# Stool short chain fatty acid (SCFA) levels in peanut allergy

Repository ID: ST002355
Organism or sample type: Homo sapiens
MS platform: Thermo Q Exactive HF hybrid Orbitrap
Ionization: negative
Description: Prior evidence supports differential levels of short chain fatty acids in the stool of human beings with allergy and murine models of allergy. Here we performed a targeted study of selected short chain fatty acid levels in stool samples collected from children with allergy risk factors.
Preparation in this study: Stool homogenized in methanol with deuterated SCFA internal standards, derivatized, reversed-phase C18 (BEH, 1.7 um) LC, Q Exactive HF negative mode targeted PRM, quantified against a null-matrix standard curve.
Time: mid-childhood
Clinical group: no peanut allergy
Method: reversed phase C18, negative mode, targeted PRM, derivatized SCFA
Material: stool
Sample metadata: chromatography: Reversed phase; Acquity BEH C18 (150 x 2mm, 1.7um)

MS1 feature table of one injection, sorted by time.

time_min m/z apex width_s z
5.23 324.9421 8.1e3 5 -
5.23 196.9210 7.7e3 16 -
5.23 272.0344 7.4e3 2 -
5.23 199.0016 7.1e3 13 -
5.23 199.8041 6.0e3 2 -
5.23 165.9295 8.5e3 25 -
5.23 240.8864 7.8e3 5 -
5.23 350.8580 7.0e3 3 -
5.23 387.8755 6.6e3 3 -
5.23 243.9171 6.5e3 4 -
5.23 309.8560 6.4e3 2 -
5.24 284.9060 7.5e3 19 -
5.24 317.9216 7.1e3 11 -
5.24 152.9242 6.1e3 5 -
5.24 460.8566 8.4e3 2 -
5.24 150.8854 7.9e3 1 -
5.24 247.8896 7.0e3 5 -
5.24 352.9117 6.6e3 2 -
5.24 233.9175 6.5e3 2 -
5.24 215.0666 6.3e3 2 -
5.24 299.8407 6.2e3 3 -
5.24 308.9115 8.1e3 24 -
5.24 269.9058 6.3e3 8 -
5.25 231.0868 7.9e3 23 -
5.25 168.9463 7.6e3 4 -
5.25 174.9330 6.2e3 2 -
5.26 180.9293 1.3e4 12 -
5.26 251.9014 5.9e3 4 -
5.26 252.8830 5.8e3 5 -
5.26 377.8570 9.7e3 15 -
5.26 203.0916 7.2e3 8 -
5.26 231.8707 7.2e3 2 -
5.26 366.9301 6.7e3 4 -
5.27 204.9658 8.4e3 9 -
5.27 162.9072 7.0e3 8 -
5.27 367.9060 6.3e3 2 -
5.27 173.9360 6.3e3 4 -
5.27 184.8887 7.4e3 8 -
5.27 183.9135 6.0e3 2 -
5.28 359.8521 6.6e3 2 -
5.28 319.8886 6.6e3 6 -
5.29 355.8929 5.9e3 2 -
5.30 174.9960 1.6e4 11 -
5.30 250.8836 7.6e3 3 -
5.30 298.9007 6.8e3 2 -
5.30 452.8715 6.6e3 6 -
5.30 214.8832 5.9e3 3 -
5.30 294.1093 1.9e4 3 -
5.30 274.9599 6.6e3 2 -
5.30 385.9385 6.5e3 7 -
5.31 355.8547 9.9e3 26 -
5.31 152.8825 8.7e3 5 -
5.31 191.9304 7.4e3 4 -
5.31 213.0761 6.7e3 9 -
5.31 218.9574 6.2e3 1 -
5.31 333.9147 7.5e3 6 -
5.32 217.0710 6.4e3 5 -
5.32 430.9279 5.9e3 3 -
5.32 189.0759 1.0e4 57 -
5.32 340.8767 7.8e3 10 -
5.32 373.9046 7.0e3 4 -
5.32 398.8861 6.9e3 4 -
5.32 233.9175 6.3e3 2 -
5.32 277.9138 6.2e3 3 -
5.33 216.9087 7.9e3 14 -
5.33 213.0373 7.8e3 10 -
5.33 369.8605 7.5e3 10 -
5.33 196.8841 7.4e3 7 -
5.33 444.8905 6.8e3 4 -
5.33 242.8749 6.4e3 5 -
5.33 320.8905 6.7e3 4 -
5.33 313.8801 6.3e3 3 -
5.33 301.9341 5.9e3 6 -
5.34 164.8350 8.1e3 7 -
5.34 423.8424 7.5e3 11 -
5.34 238.8801 7.0e3 6 -
5.34 231.8707 6.1e3 2 -
5.34 388.8736 6.9e3 6 -
5.34 150.8854 6.3e3 6 -
5.34 356.9404 6.2e3 3 -
5.34 266.9941 1.0e4 68 -
5.34 187.8878 9.2e3 10 -
5.34 164.0454 8.7e3 19 -
5.34 384.8621 8.3e3 18 -
5.34 271.9068 6.9e3 2 -
5.34 209.0117 6.9e3 2 -
5.34 405.8758 6.7e3 2 -
5.34 214.8832 6.4e3 2 -
5.34 292.8999 6.0e3 2 -
5.34 375.8432 6.0e3 4 -
5.35 433.8362 7.8e3 16 -
5.35 390.8916 6.6e3 2 -
5.35 245.8925 6.6e3 5 -
5.35 314.8732 8.2e3 9 -
5.35 201.1123 5.9e3 2 -
5.36 299.8503 7.8e3 10 -
5.36 268.1128 6.3e3 2 -
5.36 215.0666 6.3e3 5 -
5.37 158.8918 8.8e3 18 -
5.37 324.9421 6.8e3 4 -
5.37 166.9601 6.5e3 8 -
5.37 332.9157 6.7e3 7 -
5.37 214.9697 6.0e3 2 -
5.38 240.8864 7.0e3 7 -
5.38 191.9306 6.0e3 3 -
5.38 239.9345 9.1e3 24 -
5.38 350.8578 6.7e3 2 -
5.38 172.8292 6.5e3 5 -
5.38 235.8611 9.4e3 33 -
5.38 209.0117 8.1e3 5 -
5.38 282.9532 6.9e3 11 -
5.38 460.8567 6.9e3 2 -
5.38 342.8244 6.6e3 10 -
5.39 165.8933 7.6e3 16 -
5.39 301.9052 7.0e3 7 -
5.39 226.1099 6.8e3 11 -
5.39 204.9659 6.0e3 7 -
5.40 168.8351 8.0e3 7 -
5.40 373.9046 7.6e3 17 -
5.40 295.0252 6.5e3 5 -
5.41 374.8551 6.7e3 2 -
5.41 313.8801 6.7e3 6 -
5.41 199.0967 8.3e3 11 -
5.41 333.9147 7.3e3 9 -
5.41 174.9330 6.6e3 4 -
5.42 237.9555 8.3e3 15 -
5.42 400.9090 8.3e3 2 -
5.42 226.9000 7.7e3 6 -
5.42 238.8801 6.4e3 1 -
5.42 231.8706 6.1e3 2 -
5.42 387.8756 6.9e3 11 -
5.42 196.8841 6.9e3 11 -
5.43 168.9474 8.7e3 6 -
5.43 187.9409 7.2e3 8 -
5.43 333.8771 6.5e3 3 -
5.43 255.9504 6.3e3 6 -
5.43 417.9246 6.0e3 6 -
5.44 271.1184 8.3e3 6 -
5.44 284.9155 7.5e3 5 -
5.44 257.0485 7.1e3 7 -
5.44 184.8888 6.7e3 5 -
5.44 181.0155 1.0e4 11 -
5.44 301.9341 6.8e3 2 -
5.45 152.8825 7.7e3 3 -
5.45 350.9233 7.7e3 11 -
5.46 235.9903 8.7e3 9 -
5.46 287.0630 2.1e4 4 -
5.46 174.9966 1.6e4 6 -
5.46 343.8931 8.7e3 20 -
5.46 336.9078 6.7e3 4 -
5.46 164.8350 6.3e3 10 -
5.47 207.0113 1.7e4 8 -
5.47 292.0548 1.5e4 3 -
5.47 282.8796 8.9e3 4 -
5.47 203.0917 7.6e3 3 -
5.47 259.9090 7.6e3 22 -
5.47 390.8915 6.7e3 7 -
5.47 159.9807 6.7e3 2 -
5.47 332.9157 6.4e3 3 -
5.48 260.0440 1.3e4 3 -
5.48 291.8742 8.4e3 9 -
5.48 318.9517 7.7e3 2 -
5.48 191.9305 6.5e3 2 -
5.49 195.0629 8.1e3 4 -
5.49 366.8743 7.5e3 2 -
5.49 246.9229 7.3e3 14 -
5.49 173.9360 7.1e3 5 -
5.49 213.8724 6.5e3 3 -
5.49 207.9753 6.0e3 2 -
5.50 388.8734 1.1e4 4 -
5.50 320.8905 7.3e3 5 -
5.50 249.0315 7.2e3 8 -
5.50 424.8177 6.5e3 2 -
5.50 225.0613 6.1e3 1 -
5.50 250.9151 9.3e3 32 -
5.50 199.0016 8.2e3 6 -
5.50 424.9111 6.4e3 3 -
5.50 278.9370 6.0e3 2 -
5.51 213.0761 8.3e3 7 -
5.51 423.8422 8.1e3 2 -
5.51 273.1341 7.9e3 8 -
5.51 352.9117 7.8e3 16 -
5.51 163.9402 7.2e3 2 -
5.51 159.1015 7.1e3 10 -
5.51 181.0374 2.1e4 7 -
5.51 314.9347 1.3e4 9 -
5.51 278.0179 9.2e3 9 -
5.51 196.8937 7.4e3 17 -
5.51 214.8832 7.3e3 2 -
5.51 168.9469 6.7e3 3 -
5.51 292.8998 6.2e3 1 -
5.51 400.9088 8.1e3 2 -
5.51 237.9555 7.7e3 5 -
5.51 324.9635 7.6e3 6 -
5.51 299.8503 5.9e3 2 -
5.52 244.0400 1.5e4 9 -
5.52 178.0248 1.0e4 7 -
5.52 282.9531 6.9e3 4 -
5.52 366.8745 6.7e3 2 -
5.52 238.8800 6.7e3 2 -
